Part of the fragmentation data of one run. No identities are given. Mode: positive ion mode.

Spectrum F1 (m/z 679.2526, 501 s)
                 Mass    relative abundance
             337.1064                   548
             338.1068                    97
             365.1365                   999
             366.1416                   178

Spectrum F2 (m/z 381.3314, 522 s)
                 Mass    relative abundance
             111.0382                    48
             121.1009                    47
             129.0480                   261
             145.0440                   140
             363.3177                   161
             365.2988                    65
             381.3315                   999

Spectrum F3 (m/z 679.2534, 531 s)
                 Mass    relative abundance
             337.1054                   503
             338.1093                    82
             365.1378                   999
             366.1405                   286
             367.1402                    32

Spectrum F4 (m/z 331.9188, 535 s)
                 Mass    relative abundance
             105.0328                   257
             149.0605                   999
             150.0648                   126
             214.8779                    39

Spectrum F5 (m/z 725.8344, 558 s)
                 Mass    relative abundance
              99.0796                    47
             115.0745                    53
             117.0919                    85
             175.1369                    58
             186.1252                    73
             337.1056                   572
             338.1075                   145
             380.2398                    49
             389.2525                    67
             409.2638                    76
             438.2800                    81
             438.7898                    46
             447.2929                    96
             467.3088                    75
             496.3295                    74
             505.3441                    98
             525.3610                    80
             554.3655                    80
             563.3797                    80
             621.4176                    87
             679.4722                    43
             725.8342                   999

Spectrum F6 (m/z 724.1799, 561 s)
                 Mass    relative abundance
             186.1277                   405
             302.2122                   231
             337.1037                   999
             351.2231                   356
             365.1386                   361
             380.2452                   420
             380.7514                   226
             389.2508                   703
             409.2628                   488
             409.7656                   322
             438.2850                   480
             438.7979                   342
             447.2907                   337
             467.3015                   252
             496.3243                   314
             505.3351                   387
             506.3459                   288
             525.3541                   306
             554.3701                   260
             563.3749                   384
             621.4160                   490
             679.4598                   433

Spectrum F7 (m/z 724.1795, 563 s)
                 Mass    relative abundance
              99.0789                   542
             117.0919                   999
             157.1053                   740
             175.1322                   805
             186.1268                   431
             215.1460                   399
             337.1087                   536
             409.2716                   546
             409.7717                   639
             438.2897                   923
             447.2914                   902
             467.3143                   661
             496.3244                   474
             496.8341                   536
             505.3441                   783
             525.3553                   478
             525.8550                   453
             526.3522                   500
             563.3801                   481
             564.3781                   399
             621.4194                   769
             679.4622                   816

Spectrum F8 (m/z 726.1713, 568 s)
                 Mass    relative abundance
             115.0755                    63
             117.0899                   134
             175.1344                   135
             337.1055                   146
             380.2479                   104
             380.7462                    67
             389.2521                    98
             409.2686                    88
             438.2928                   174
             438.7911                    74
             467.3160                    74
             496.3253                    93
             496.8341                    68
             505.3412                    80
             525.3513                    68
             554.3757                    64
             563.3732                    70
             612.4099                    70
             621.4161                   111
             679.4551                    66
             680.4713                    65
             726.1696                   999

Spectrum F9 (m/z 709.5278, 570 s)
                 Mass    relative abundance
              87.0443                   165
              99.0782                    94
             108.0858                   415
             115.0759                   176
             117.0898                   373
             137.1074                   167
             157.1238                   215
             166.1292                   122
             175.1347                   461
             186.1252                    90
             195.1484                    92
             233.1734                   121
             244.1651                    88
             337.1089                   117
             365.1375                   999
             366.1389                   204
             389.2514                   127
             505.3346                   139
             563.3726                   124
             621.4180                   183
             679.4587                    91
             707.1703                   219

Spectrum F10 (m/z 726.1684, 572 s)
                 Mass    relative abundance
             117.0916                   137
             175.1315                    65
             233.1739                    80
             291.2156                    66
             337.1018                    64
             342.2215                    74
             380.2471                   104
             389.2509                   113
             409.2698                    95
             438.2854                   141
             438.7915                   111
             447.2930                   131
             467.3082                   117
             467.8112                    95
             505.3279                    85
             525.3553                    66
             525.8570                    71
             554.8743                    68
             563.3794                    63
             621.4142                    88
             679.4528                    97
             726.1669                   999

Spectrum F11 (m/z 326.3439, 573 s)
                 Mass    relative abundance
             115.9615                    68
             116.9703                    51
             118.9669                    39
             210.8873                    34
             215.8899                    33
             220.8707                    38
             228.8974                    76
             233.9018                   129
             235.8940                    56
             238.8797                    73
             240.8724                    27
             243.8852                    27
             246.9057                    26
             251.9101                    62
             253.9109                    38
             256.8872                   102
             258.8917                    32
             261.8972                   136
             269.9220                    27
             279.9066                    36
             284.3351                    45
             326.3431                   999

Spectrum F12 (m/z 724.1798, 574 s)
                 Mass    relative abundance
              87.0451                   358
             115.0766                   447
             117.0911                   736
             157.1209                   329
             175.1340                   686
             186.1257                   459
             313.2014                   443
             337.1019                   419
             389.2516                   729
             409.2678                   622
             438.2918                   817
             438.7922                   480
             447.2925                   544
             467.3158                   999
             496.3308                   679
             505.3363                   788
             506.3405                   445
             525.3522                   452
             563.3748                   589
             583.3938                   350
             621.4217                   663
             679.4575                   847

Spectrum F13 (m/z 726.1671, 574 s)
                 Mass    relative abundance
              99.0815                    74
             117.0910                   118
             157.1063                    57
             175.1331                    78
             380.2482                   123
             380.7477                    64
             389.2554                    78
             409.2670                   157
             409.7726                    67
             438.2912                   138
             438.7871                    67
             447.2915                   128
             467.3089                   102
             467.8136                    58
             468.3116                    64
             496.3319                   123
             505.3386                   131
             525.3489                   100
             563.3779                   112
             621.4270                    91
             679.4612                   110
             726.1683                   999

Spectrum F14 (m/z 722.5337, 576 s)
                 Mass    relative abundance
             117.0916                   999
             175.1349                   398
             233.1743                   422
             380.2432                   526
             380.7444                   365
             389.2513                   681
             409.2693                   982
             409.7698                   396
             438.2906                   906
             438.7902                   499
             439.2923                   347
             447.2926                   710
             467.3118                   539
             467.8039                   475
             496.3342                   413
             496.8312                   495
             505.3366                   438
             525.3527                   493
             554.3795                   433
             563.3762                   596
             621.4162                   689
             679.4584                   654

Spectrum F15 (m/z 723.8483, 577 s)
                 Mass    relative abundance
             115.0766                   434
             117.0906                   743
             175.1338                   449
             186.1250                   430
             233.1738                   486
             273.1863                   399
             380.2469                   776
             389.2556                   802
             409.2660                   646
             409.7711                   620
             438.2897                   795
             438.7936                   478
             447.2962                   776
             467.3080                   666
             467.8154                   491
             496.3312                   828
             505.3327                   868
             525.3558                   561
             554.3712                   708
             563.3770                   739
             621.4178                   999
             679.4608                   973

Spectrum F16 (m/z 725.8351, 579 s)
                 Mass    relative abundance
              99.0810                    48
             115.0764                    43
             117.0921                    70
             157.1192                    40
             175.1339                    64
             337.1017                    51
             351.2238                    48
             380.2461                    66
             409.2716                   142
             409.7726                    79
             438.2850                   112
             447.2943                   108
             467.3099                   101
             496.3307                    84
             505.3333                    85
             525.3517                    78
             554.3759                    58
             563.3739                    59
             621.4142                    98
             679.4608                    73
             680.4694                    53
             725.8348                   999

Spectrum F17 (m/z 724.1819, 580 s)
                 Mass    relative abundance
              99.0818                   382
             115.0750                   451
             117.0909                   819
             157.1015                   376
             157.1238                   476
             175.1344                   564
             186.1271                   482
             233.1754                   586
             380.2476                   727
             389.2537                   866
             409.2678                   999
             438.2868                   879
             447.2881                   827
             467.3064                   734
             467.8135                   666
             496.3335                   578
             496.8293                   558
             505.3359                   950
             525.8553                   541
             563.3810                   394
             621.4195                   911
             679.4628                   719

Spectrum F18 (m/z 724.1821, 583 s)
                 Mass    relative abundance
              99.0809                   436
             117.0906                   902
             157.1034                   452
             157.1230                   443
             175.1324                   462
             186.1228                   520
             380.2452                   589
             380.7479                   450
             389.2501                   613
             409.2717                   933
             438.2874                   999
             447.2935                   775
             467.3164                   650
             467.8141                   601
             496.3275                   681
             496.8325                   448
             505.3333                   556
             525.3502                   811
             563.3790                   575
             621.4202                   655
             679.4609                   695
             680.4680                   481

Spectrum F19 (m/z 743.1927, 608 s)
                 Mass    relative abundance
             115.0744                   655
             117.0896                   794
             157.1227                   641
             175.1323                   985
             184.0741                   603
             337.1055                   780
             351.2315                   576
             389.2523                   767
             409.2700                   720
             438.2893                   909
             447.2926                   887
             467.3044                   985
             496.3349                   999
             496.8359                   636
             505.3324                   879
             525.3520                   773
             554.3789                   857
             563.3705                   598
             621.4156                   988
             679.4605                   985
             737.5095                   860
             738.5093                   639

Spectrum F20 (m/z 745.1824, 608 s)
                 Mass    relative abundance
              99.0808                    92
             117.0906                    97
             175.1339                   114
             186.1240                    69
             215.1438                    53
             233.1782                    53
             380.2481                    83
             389.2492                    90
             409.2675                   124
             409.7706                    52
             438.2878                    73
             447.2946                    66
             467.3095                   130
             467.8173                    51
             496.3315                   126
             505.3333                    94
             525.3549                    70
             563.3819                    51
             621.4173                    98
             679.4589                   110
             737.5062                    76
             745.1819                   999

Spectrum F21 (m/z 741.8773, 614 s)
                 Mass    relative abundance
              99.0820                   395
             115.0758                   371
             117.0916                   773
             175.1328                   999
             233.1738                   701
             380.2473                   591
             389.2531                   544
             409.2675                   807
             438.2884                   797
             438.7893                   730
             447.2923                   831
             467.3137                   872
             467.8129                   511
             496.3303                   699
             496.8279                   526
             505.3337                   570
             525.3518                   704
             554.8705                   499
             563.3748                   627
             621.4146                   554
             679.4633                   559
             737.5007                   879

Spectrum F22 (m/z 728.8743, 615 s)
                 Mass    relative abundance
              87.0437                   317
              99.0793                   241
             108.0861                   976
             115.0758                   488
             117.0901                   999
             137.1073                   554
             157.1234                   371
             166.1288                   296
             175.1341                   822
             186.1274                   141
             195.1512                   133
             215.1456                   122
             233.1767                   527
             291.2210                   127
             331.2133                   138
             389.2520                   177
             447.2935                   225
             505.3359                   360
             563.3785                   150
             621.4171                   164
             679.4570                   135
             725.5060                   134

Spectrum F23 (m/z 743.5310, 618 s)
                 Mass    relative abundance
             115.0747                   397
             117.0907                   999
             157.1045                   478
             175.1326                   457
             186.1238                   583
             351.2278                   461
             380.2464                   531
             389.2506                   633
             409.2713                   538
             438.2872                   713
             447.2953                   508
             467.3096                   789
             467.8109                   388
             496.3284                   511
             496.8324                   518
             505.3336                   577
             554.3730                   502
             563.3771                   412
             583.3964                   375
             621.4163                   530
             679.4637                   702
             737.5046                   819

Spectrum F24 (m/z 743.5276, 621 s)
                 Mass    relative abundance
              99.0802                   711
             117.0904                   999
             157.1041                   531
             175.1330                   819
             186.1247                   686
             233.1774                   498
             380.2471                   535
             389.2547                   578
             409.2677                   643
             438.2907                   959
             447.2914                   993
             467.3121                   891
             467.8136                   553
             496.3294                   558
             496.8308                   545
             505.3352                   792
             525.3483                   513
             563.3742                   757
             583.3932                   510
             621.4198                   652
             679.4587                   843
             737.4982                   809

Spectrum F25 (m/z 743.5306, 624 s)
                 Mass    relative abundance
              99.0801                   486
             117.0905                   770
             157.1212                   522
             175.1335                   962
             186.1259                   553
             233.1744                   475
             380.2450                   500
             389.2535                   692
             409.2680                   792
             409.7692                   617
             438.2891                   975
             438.7925                   504
             447.2926                   999
             467.3129                   995
             496.3332                   859
             505.3365                   870
             525.3546                   664
             554.3740                   518
             563.3796                   787
             621.4196                   773
             679.4607                   843
             737.5010                   740

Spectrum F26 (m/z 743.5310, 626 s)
                 Mass    relative abundance
              99.0800                   680
             117.0910                   981
             157.1212                   365
             175.1320                   383
             233.1754                   385
             380.2470                   703
             389.2523                   508
             409.2713                   449
             438.2873                   951
             447.2936                   999
             467.3119                   637
             467.8137                   516
             496.3337                   659
             496.8296                   577
             505.3360                   527
             525.3528                   523
             554.3716                   394
             563.3736                   731
             583.3936                   367
             621.4162                   574
             679.4604                   623
             737.5034                   696

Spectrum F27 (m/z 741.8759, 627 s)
                 Mass    relative abundance
             108.0868                   475
             117.0908                   911
             186.1258                   579
             233.1738                   573
             380.2462                   799
             389.2524                   744
             409.2698                   867
             438.2901                   999
             438.7928                   503
             447.2921                   830
             467.3122                   872
             467.8095                   576
             496.3281                   737
             496.8304                   576
             505.3347                   672
             525.3520                   563
             525.8558                   535
             554.3743                   501
             563.3773                   547
             621.4199                   683
             679.4634                   775
             737.5065                   739

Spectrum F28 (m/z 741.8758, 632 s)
                 Mass    relative abundance
              87.0439                   391
             117.0927                   999
             157.1233                   607
             175.1349                   511
             233.1757                   408
             313.1987                   441
             371.2381                   391
             380.2487                   474
             389.2532                   600
             409.2668                   561
             438.2907                   868
             447.2943                   929
             467.3126                   718
             467.8118                   693
             496.3314                   718
             505.3344                   480
             525.3515                   608
             554.8715                   431
             563.3739                   741
             621.4194                   774
             679.4612                   559
             737.5045                   635

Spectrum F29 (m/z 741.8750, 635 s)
                 Mass    relative abundance
             117.0911                   861
             175.1331                   700
             186.1260                   440
             233.1745                   503
             380.2472                   741
             389.2501                   519
             409.2664                   676
             438.2870                   999
             438.7901                   566
             447.2947                   726
             448.2978                   364
             467.3129                   709
             467.8130                   551
             496.3374                   858
             505.3362                   482
             525.3498                   596
             525.8550                   475
             554.3731                   510
             563.3777                   410
             621.4238                   523
             679.4648                   364
             737.5004                   695

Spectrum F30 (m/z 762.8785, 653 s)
                 Mass    relative abundance
              87.0444                   406
             117.0907                   571
             175.1341                   692
             186.1264                   433
             215.1471                   413
             380.2470                   484
             389.2473                   626
             409.2679                   805
             438.2916                   764
             447.2972                   701
             467.3097                   579
             467.8127                   414
             496.3311                   830
             496.8340                   416
             505.3352                   577
             525.3541                   751
             554.3726                   619
             563.3786                   517
             583.3916                   535
             621.4166                   746
             679.4631                   740
             737.5015                   999

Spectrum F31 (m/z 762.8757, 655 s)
                 Mass    relative abundance
              99.0813                   533
             117.0916                   999
             175.1332                   850
             186.1241                   509
             233.1755                   567
             313.2006                   434
             380.2491                   539
             389.2525                   604
             409.2684                   700
             438.2907                   493
             447.2898                   639
             467.3089                   916
             467.8129                   435
             496.3328                   761
             496.8355                   540
             505.3353                   703
             525.3562                   574
             554.3763                   460
             563.3746                   661
             621.4159                   790
             679.4548                   543
             737.5073                   867

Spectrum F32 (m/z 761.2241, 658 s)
                 Mass    relative abundance
             117.0914                   944
             175.1335                   999
             186.1252                   450
             233.1763                   674
             380.2474                   585
             389.2503                   793
             409.2664                   922
             409.7706                   528
             438.2902                   820
             438.7901                   507
             447.2934                   847
             467.3092                   691
             467.8192                   555
             496.3333                   850
             496.8352                   595
             505.3382                   670
             525.3516                   632
             525.8542                   440
             554.3750                   576
             621.4178                   695
             679.4604                   546
             737.5048                   734

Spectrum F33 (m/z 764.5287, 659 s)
                 Mass    relative abundance
              99.0802                    92
             117.0908                   182
             175.1325                   143
             351.2261                    77
             380.2462                    98
             389.2482                    89
             409.2668                   132
             438.2908                   181
             438.7902                    76
             447.2933                   103
             467.3095                   204
             467.8115                    90
             496.3312                   137
             496.8315                    79
             505.3355                   136
             525.3528                    93
             554.8745                    72
             563.3762                    94
             621.4181                   122
             679.4573                   127
             737.5016                   128
             764.5284                   999

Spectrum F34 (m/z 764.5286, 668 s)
                 Mass    relative abundance
             117.0909                   118
             157.1028                    94
             157.1239                    75
             186.1236                    77
             233.1778                    76
             313.1996                    69
             380.2504                   131
             389.2552                   124
             409.2675                   139
             438.2850                   156
             447.2939                   144
             467.3107                   106
             496.3289                    88
             505.3369                   149
             525.3531                   136
             525.8539                    73
             554.3748                    83
             563.3744                    99
             621.4172                   142
             679.4605                   120
             737.5002                   128
             764.5293                   999

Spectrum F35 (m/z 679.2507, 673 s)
                 Mass    relative abundance
             337.1051                   576
             338.1092                   100
             365.1362                   999
             366.1421                   224
             367.1404                    38

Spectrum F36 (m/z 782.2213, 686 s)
                 Mass    relative abundance
             108.0863                   433
             117.0914                   730
             157.1055                   588
             175.1329                   817
             215.1456                   371
             233.1746                   377
             313.1974                   597
             380.2484                   402
             389.2502                   702
             409.2631                   999
             438.2895                   761
             447.2966                   696
             467.3116                   708
             496.3280                   891
             505.3390                   597
             525.3452                   628
             563.3744                   418
             612.4113                   421
             621.4186                   569
             679.4573                   492
             737.5036                   504
             738.5074                   427

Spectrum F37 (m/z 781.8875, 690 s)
                 Mass    relative abundance
             115.0752                   316
             117.0916                   695
             175.1332                   966
             186.1251                   335
             233.1756                   531
             351.2266                   347
             380.2534                   410
             389.2501                   521
             438.2898                   779
             438.7905                   335
             447.2914                   706
             448.2985                   306
             467.3098                   999
             496.3348                   479
             496.8365                   393
             505.3377                   583
             525.3517                   427
             563.3770                   493
             583.3914                   350
             621.4221                   495
             679.4572                   589
             737.5034                   847

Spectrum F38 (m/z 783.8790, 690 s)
                 Mass    relative abundance
             117.0915                   124
             175.1328                    89
             186.1246                    95
             215.1471                    73
             380.2473                    79
             389.2495                    82
             409.2657                   113
             438.2857                   130
             447.2953                   125
             467.3149                   137
             496.3280                   126
             496.8385                    92
             505.3383                    76
             525.3564                   133
             554.3719                   106
             563.3831                    81
             583.4001                    74
             621.4195                   106
             679.4586                   108
             737.4999                    99
             738.4996                    71
             783.8751                   999

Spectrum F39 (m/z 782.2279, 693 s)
                 Mass    relative abundance
             117.0903                   999
             157.1217                   434
             175.1339                   518
             186.1246                   582
             215.1440                   427
             233.1742                   526
             389.2494                   405
             409.2676                   587
             438.2883                   661
             438.7845                   405
             447.2969                   879
             467.3120                   618
             467.8096                   399
             496.3296                   789
             505.3330                   497
             525.3488                   489
             554.3641                   451
             563.3769                   465
             583.3958                   655
             583.8937                   395
             679.4597                   463
             737.5078                   431

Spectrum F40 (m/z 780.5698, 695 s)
                 Mass    relative abundance
             117.0896                   999
             157.1226                   467
             175.1344                   732
             186.1255                   653
             233.1752                   421
             351.2265                   447
             380.2475                   624
             389.2538                   702
             409.2692                   969
             438.2907                   985
             438.7908                   538
             447.2939                   902
             467.3108                   957
             496.3282                   937
             496.8311                   653
             505.3351                   723
             525.3487                   695
             525.8510                   529
             554.3684                   575
             621.4227                   560
             679.4555                   461
             737.5033                   780

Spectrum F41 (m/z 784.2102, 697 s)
                 Mass    relative abundance
              99.0800                    86
             117.0910                   172
             157.1234                   100
             175.1324                   110
             233.1759                    98
             380.2472                   110
             389.2522                    95
             409.2665                   153
             438.2903                   160
             438.7894                    98
             447.2937                   119
             467.3095                   152
             496.3315                   202
             505.3340                   133
             525.3548                   128
             554.3746                   155
             554.8703                   103
             563.3845                   125
             621.4174                   120
             679.4584                   152
             737.5029                   130
             784.2114                   999

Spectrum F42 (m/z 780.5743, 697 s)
                 Mass    relative abundance
             117.0924                   862
             186.1240                   532
             380.2484                   546
             389.2485                   762
             409.2690                   599
             409.7725                   407
             438.2866                   725
             438.7881                   567
             447.2924                   835
             467.3100                   974
             467.8121                   495
             496.3274                   999
             496.8290                   473
             505.3320                   620
             525.3518                   608
             554.3753                   734
             554.8734                   416
             563.3789                   695
             583.3971                   410
             621.4215                   597
             679.4613                   416
             737.5020                   632

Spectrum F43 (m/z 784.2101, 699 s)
                 Mass    relative abundance
             117.0907                   120
             175.1333                   109
             380.2459                   131
             389.2504                   107
             409.2677                   169
             409.7717                    96
             438.2860                   142
             438.7901                   112
             447.2953                   135
             467.3085                   207
             467.8127                   141
             496.3351                   174
             505.3321                   133
             525.3563                   118
             554.3699                   185
             554.8740                    94
             563.3794                   112
             621.4213                   134
             679.4602                    87
             680.4637                   103
             737.5022                   133
             784.2111                   999

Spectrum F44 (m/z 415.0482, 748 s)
                 Mass    relative abundance
             105.0342                   263
             106.0378                    41
             149.0154                    39
             149.0600                   999
             150.0648                    78
             150.9851                    77
             168.9957                    67
             176.9975                    43
             194.9744                    65
             195.0114                   103
             212.9854                   182
             239.0006                   165
             257.0134                    99
             283.0266                   216
             284.0259                    38

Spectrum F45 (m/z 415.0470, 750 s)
                 Mass    relative abundance
             105.0339                   439
             149.0602                   999
             150.0597                    80
             150.9841                   117
             168.9940                    50
             195.0127                    60
             212.9875                   102
             230.9999                    68
             239.0004                   174
             265.0161                    49
             283.0254                   159
             284.0278                    63
             285.0249                    47
             369.0458                    49

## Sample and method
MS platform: maXis
Run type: blank
Method: C18 RP-UPLC maXis Impact positive mode
